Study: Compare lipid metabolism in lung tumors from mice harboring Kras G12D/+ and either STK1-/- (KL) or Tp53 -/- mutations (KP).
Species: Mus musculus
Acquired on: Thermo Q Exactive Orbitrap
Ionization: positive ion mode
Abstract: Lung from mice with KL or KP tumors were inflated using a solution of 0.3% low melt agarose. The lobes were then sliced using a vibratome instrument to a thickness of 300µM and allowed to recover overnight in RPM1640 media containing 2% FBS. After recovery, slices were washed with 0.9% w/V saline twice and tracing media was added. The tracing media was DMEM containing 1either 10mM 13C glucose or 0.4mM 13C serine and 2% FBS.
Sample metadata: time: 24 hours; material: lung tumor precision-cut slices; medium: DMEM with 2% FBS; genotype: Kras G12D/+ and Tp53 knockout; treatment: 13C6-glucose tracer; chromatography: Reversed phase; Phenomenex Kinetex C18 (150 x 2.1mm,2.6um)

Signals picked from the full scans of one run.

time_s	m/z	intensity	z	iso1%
881	655.566	2.9e6	1	42
882	919.716	2.0e6	-	-
882	897.731	1.5e6	-	-
882	883.762	1.5e6	-	-
882	953.757	1.3e6	-	-
882	1498.410	1.0e6	-	-
882	871.698	5.4e6	1	44
883	662.644	6.7e6	1	56
883	923.721	2.3e6	1	62
883	908.758	7.8e5	-	-
883	832.679	7.7e5	-	-
884	644.634	4.5e6	1	56
884	873.705	4.3e6	1	57
884	921.712	3.1e6	-	-
884	940.806	1.0e6	-	-
884	906.790	7.6e6	1	60
884	861.731	2.3e6	-	-
884	622.577	1.2e6	1	48
885	1414.975	1.2e6	-	-
885	1004.864	7.2e5	-	-
885	669.613	1.4e6	-	-
885	951.742	9.1e5	-	-
885	816.647	9.0e5	1	44
885	634.575	8.4e5	-	-
885	929.799	7.1e5	-	-
886	976.834	6.9e6	1	75
886	914.797	8.0e5	-	-
886	864.784	6.6e6	1	33
886	896.708	3.7e6	-	-
886	852.744	3.6e6	1	58
886	720.665	3.0e6	1	57
886	1397.949	1.2e6	1	101
886	936.792	9.7e5	-	-
886	856.868	8.0e5	-	-
886	957.867	7.0e5	-	-
886	1419.932	6.6e5	1	88
887	599.503	5.1e6	-	-
887	920.709	5.0e6	-	-
887	827.710	3.6e6	-	-
887	934.785	3.6e6	-	-
887	1022.817	1.5e6	-	-
887	1415.978	1.1e6	1	53
887	573.487	9.1e5	-	-
887	912.799	8.3e5	-	-
887	918.823	7.7e5	1	46
887	789.547	6.8e5	-	-
887	870.792	6.5e5	-	-
888	847.838	5.4e6	-	-
888	859.878	1.1e6	-	-
888	911.745	8.3e5	-	-
888	580.528	1.1e6	1	54
888	879.793	8.7e5	-	-
889	840.814	5.9e6	-	-
889	929.828	2.5e6	-	-
889	935.789	2.5e6	-	-
889	861.773	7.5e6	1	37
889	845.831	6.3e6	1	70
889	648.592	5.3e6	1	43
889	844.828	4.1e6	-	-
889	848.841	4.0e6	-	-
889	850.848	2.8e6	-	-
889	954.843	2.0e6	-	-
889	632.569	1.7e6	1	30
889	883.810	1.5e6	-	-
889	855.864	1.4e6	-	-
889	862.733	1.2e6	-	-
889	880.795	1.1e6	-	-
889	843.683	9.1e5	-	-
889	860.881	6.8e5	-	-
889	649.519	6.7e5	-	-
889	1736.574	6.6e5	-	-
890	853.858	2.5e6	-	-
890	878.763	1.4e6	-	-
890	887.821	1.3e6	1	65
890	886.818	1.3e6	-	-
890	855.777	1.1e6	-	-
890	939.797	6.6e5	-	-
891	552.497	3.1e6	1	32
891	824.727	7.9e5	-	-
891	861.886	7.4e5	-	-
891	841.818	6.5e6	1	65
891	849.845	4.8e6	-	-
891	624.592	3.9e6	1	48
891	885.813	2.1e6	-	-
891	607.566	2.0e6	1	37
891	857.870	1.4e6	-	-
891	589.555	1.3e6	1	61
891	881.799	1.2e6	1	67
891	956.774	1.2e6	-	-
891	879.764	8.8e5	-	-
891	889.828	8.1e5	-	-
891	1686.540	7.1e5	-	-
892	862.711	5.6e6	-	-
892	953.838	5.5e6	-	-
892	882.760	4.1e6	-	-
892	868.731	3.8e6	1	47
892	851.851	3.1e6	1	57
892	937.795	2.6e6	-	-
892	828.713	2.1e6	-	-
892	828.684	1.6e6	1	56
892	864.716	1.1e6	-	-
892	955.850	1.1e6	1	77
892	854.862	1.1e6	-	-
892	961.889	6.8e5	-	-
892	828.738	4.0e6	1	47
892	549.487	2.6e6	-	-
892	852.767	1.4e6	1	53
892	1023.820	1.3e6	-	-
892	1630.487	1.1e6	1	106
892	1682.528	1.0e6	-	-
892	851.766	9.8e5	-	-
892	1707.520	8.7e5	-	-
892	979.843	7.9e5	-	-
892	1710.532	6.8e5	-	-
892	867.787	6.8e5	-	-
893	526.482	9.6e5	-	-
893	786.601	9.4e5	-	-
893	719.578	9.1e5	-	-
893	812.672	8.8e5	-	-
893	1634.501	8.4e5	1	67
893	679.680	6.8e5	-	-
893	822.721	4.7e6	1	63
893	863.714	2.9e6	-	-
894	928.774	2.6e6	1	59
894	850.763	1.9e6	-	-
894	660.665	1.7e6	-	-
894	938.796	1.6e6	-	-
894	884.808	1.6e6	-	-
894	858.694	1.0e6	-	-
894	523.472	7.6e5	-	-
894	1683.530	6.7e5	-	-
894	680.582	6.7e5	-	-
894	1681.523	1.0e6	-	-
894	678.676	9.9e5	-	-
894	1633.497	8.6e5	-	-
895	1684.533	1.4e6	1	85
896	998.817	2.8e6	-	-
896	661.669	8.5e5	-	-
896	692.618	1.7e6	1	47
896	801.684	9.0e5	-	-
896	946.726	6.6e5	-	-
897	917.698	2.6e6	1	55
897	928.804	1.2e6	-	-
897	804.684	1.2e6	1	49
897	1705.512	9.6e5	-	-
897	977.817	6.9e5	-	-
897	978.840	2.0e6	-	-
898	955.773	1.8e6	-	-
898	1759.559	9.1e5	-	-
898	623.503	8.2e5	-	-
898	866.743	6.8e5	-	-
899	929.792	2.0e6	-	-
899	1425.970	1.4e6	1	34
899	941.802	1.4e6	-	-
899	695.628	8.7e5	1	44
900	600.506	2.6e6	-	-
900	1445.945	1.7e6	1	85
900	674.608	1.2e6	-	-
900	657.581	1.0e6	-	-
900	924.863	2.0e6	-	-
900	830.699	1.4e6	-	-
901	915.834	5.8e6	-	-
901	919.846	4.7e6	1	68
901	573.487	2.8e6	1	39
901	925.866	2.8e6	1	44
901	832.734	1.6e6	1	48
901	1760.569	1.3e6	-	-
901	682.670	1.2e6	-	-
901	1782.544	1.1e6	-	-
901	1758.550	1.0e6	-	-
901	915.771	8.5e5	-	-
901	928.877	6.7e5	-	-
901	1440.990	4.4e6	1	88
901	1423.964	3.4e6	1	83
902	552.507	8.9e5	-	-
902	942.805	7.9e5	1	86
902	916.837	3.1e6	-	-
902	831.702	8.5e5	-	-
902	910.756	8.3e5	-	-
902	916.775	8.1e5	-	-
902	1784.562	7.8e5	-	-
902	912.762	7.7e5	-	-
903	904.794	7.6e6	-	-
903	914.832	6.4e6	-	-
903	917.839	4.3e6	-	-
903	921.853	3.7e6	1	73
903	927.872	1.1e6	-	-
903	914.769	9.7e5	-	-
903	1787.499	7.2e5	1	92
903	954.820	6.6e5	-	-
903	554.513	3.4e6	1	35
903	626.513	1.2e6	-	-
903	683.674	9.4e5	-	-
903	888.874	7.0e5	-	-
904	930.792	1.1e6	-	-
904	1783.554	8.8e5	-	-
905	906.758	4.4e6	-	-
905	847.743	2.8e6	-	-
905	918.843	2.8e6	-	-
905	931.814	1.1e6	-	-
